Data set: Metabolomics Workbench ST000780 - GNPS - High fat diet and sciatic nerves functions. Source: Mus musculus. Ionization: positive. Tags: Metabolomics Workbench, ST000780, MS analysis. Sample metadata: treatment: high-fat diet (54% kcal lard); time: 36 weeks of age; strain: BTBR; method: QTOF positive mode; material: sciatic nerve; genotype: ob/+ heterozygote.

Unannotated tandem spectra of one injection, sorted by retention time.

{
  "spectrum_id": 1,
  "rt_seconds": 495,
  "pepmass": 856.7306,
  "MZ": [856.733, 838.701, 780.672, 618.616, 676.650, 658.641, 798.680, 264.268, 630.611, 648.622, 659.598, 675.646, 59.062, 632.629, 600.609, 810.688, 657.641, 694.661],
  "intensity": [100, 31, 19, 11, 8, 7, 5, 5, 3, 3, 3, 3, 3, 2, 2, 2, 2, 2]
}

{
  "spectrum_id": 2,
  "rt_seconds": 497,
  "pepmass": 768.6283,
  "MZ": [768.635, 495.369, 549.486, 497.381, 523.395, 469.356, 719.588, 627.537, 264.269, 463.343, 751.624, 491.387, 185.117, 153.093, 125.100, 239.241],
  "intensity": [100, 40, 30, 29, 13, 7, 6, 4, 3, 2, 2, 1, 1, 1, 1, 1]
}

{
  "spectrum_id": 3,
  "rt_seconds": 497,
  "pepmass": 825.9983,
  "MZ": [807.688, 645.635, 627.626, 262.253, 263.257, 663.644, 644.629, 264.268, 265.273, 626.621, 615.623],
  "intensity": [100, 37, 11, 10, 5, 5, 5, 4, 3, 2, 2]
}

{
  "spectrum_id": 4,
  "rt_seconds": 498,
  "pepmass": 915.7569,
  "MZ": [810.679, 915.759, 648.628, 828.691, 630.618, 264.269, 816.646, 666.641, 618.617, 632.644],
  "intensity": [100, 49, 37, 29, 26, 7, 4, 4, 3, 2]
}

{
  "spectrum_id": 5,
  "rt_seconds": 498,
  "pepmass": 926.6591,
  "MZ": [926.657, 508.365, 868.678, 866.634, 448.343, 628.416, 184.072, 466.367, 732.561, 630.615, 741.691, 520.357, 500.291, 568.387, 866.589, 648.644],
  "intensity": [100, 33, 31, 16, 15, 2, 2, 2, 1, 1, 1, 1, 1, 1, 1, 1]
}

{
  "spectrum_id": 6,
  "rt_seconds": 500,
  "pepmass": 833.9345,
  "MZ": [184.074, 815.699, 816.694, 654.639, 636.627, 653.651, 690.647, 671.664, 651.642, 633.629, 652.645, 798.681, 635.638, 634.632, 265.273, 813.681, 775.631, 670.657],
  "intensity": [100, 72, 42, 41, 21, 21, 21, 16, 16, 13, 12, 11, 9, 9, 8, 8, 7, 6]
}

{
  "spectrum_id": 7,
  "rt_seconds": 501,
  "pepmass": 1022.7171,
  "MZ": [1022.720, 195.036, 810.677, 828.699, 648.626, 630.619, 116.969, 264.268],
  "intensity": [100, 37, 23, 9, 6, 4, 2, 1]
}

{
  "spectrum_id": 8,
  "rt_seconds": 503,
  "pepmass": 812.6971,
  "MZ": [794.679, 632.629, 614.619, 264.268, 812.690, 650.640, 616.636, 602.621, 796.530, 282.279, 252.269, 796.749, 796.960, 368.388, 795.870, 796.289, 792.136, 444.332],
  "intensity": [100, 80, 40, 23, 17, 16, 13, 11, 9, 8, 6, 6, 6, 5, 5, 5, 4, 3]
}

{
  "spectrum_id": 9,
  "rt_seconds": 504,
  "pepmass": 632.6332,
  "MZ": [632.631, 264.269, 614.621, 282.280, 252.269, 602.617, 368.389, 630.611],
  "intensity": [100, 56, 14, 10, 7, 3, 2, 1]
}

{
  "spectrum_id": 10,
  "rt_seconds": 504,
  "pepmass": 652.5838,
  "MZ": [634.639, 617.548, 265.273, 264.269, 616.628, 355.321, 266.276, 652.586, 353.306, 337.276, 339.289, 282.279, 283.282, 635.557, 633.644, 341.307, 252.268],
  "intensity": [100, 22, 20, 18, 12, 9, 9, 8, 7, 6, 4, 4, 4, 3, 3, 2, 2]
}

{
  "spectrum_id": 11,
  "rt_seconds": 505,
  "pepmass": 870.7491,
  "MZ": [870.742, 794.683, 632.632, 812.694, 59.064, 614.621, 264.269, 650.643, 867.954, 184.073],
  "intensity": [100, 61, 28, 18, 8, 7, 7, 5, 3, 2]
}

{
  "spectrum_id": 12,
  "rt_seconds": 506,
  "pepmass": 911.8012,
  "MZ": [794.684, 812.693, 911.798, 632.631, 614.618, 264.269, 650.643, 493.373, 492.370, 851.643],
  "intensity": [100, 51, 47, 42, 12, 11, 7, 4, 3, 2]
}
